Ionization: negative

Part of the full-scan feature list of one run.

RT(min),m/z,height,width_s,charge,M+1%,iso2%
4.08,751.022,1.4e2,7,-,-,-
4.08,747.017,7.6e1,4,-,-,-
4.08,1252.279,5.9e1,5,-,-,-
4.08,677.100,4.4e1,5,-,-,-
4.08,768.019,3.5e1,4,-,-,-
4.10,785.215,1.1e2,7,-,-,-
4.10,533.161,6.8e1,5,-,-,-
4.13,160.889,4.7e1,21,-,-,-
4.15,786.202,4.1e1,12,-,-,-
4.15,737.197,3.7e1,8,-,-,-
4.17,709.193,1.3e3,4,1,36,-
4.17,769.196,8.7e1,4,-,-,-
4.18,164.893,3.7e1,49,-,-,-
4.20,156.895,4.1e1,19,-,-,-
4.25,593.146,6.9e4,5,1,29,-
4.25,1187.300,1.3e4,5,1,41,15
4.25,402.085,6.2e2,3,-,-,-
4.25,739.042,5.6e2,5,1,28,-
4.25,737.040,4.5e2,5,1,75,-
4.25,741.058,3.8e2,3,1,36,25
4.25,736.042,3.7e2,5,-,-,-
4.25,447.089,3.6e2,4,-,-,-
4.25,593.527,2.9e2,4,-,-,-
4.25,1214.254,2.8e2,4,-,-,-
4.25,733.043,2.7e2,4,1,45,90
4.25,1809.409,1.4e2,5,-,-,-
4.25,595.898,1.3e2,6,-,-,-
4.25,649.072,1.3e2,4,-,-,-
4.25,1279.205,6.3e1,4,-,-,-
4.25,176.844,2.4e1,4,-,-,-
4.27,695.075,7.2e2,5,1,31,51
4.27,1243.227,3.8e2,5,-,-,-
4.27,693.072,2.9e2,7,-,-,-
4.28,677.113,1.3e3,4,-,-,-
4.28,1312.187,3.1e2,4,1,123,109
4.28,445.076,2.5e2,4,-,-,-
4.28,1309.188,2.0e2,4,-,-,-
4.28,1311.185,1.5e2,4,-,-,-
4.28,607.130,1.4e2,6,1,42,-
4.28,715.037,1.0e2,3,-,-,-
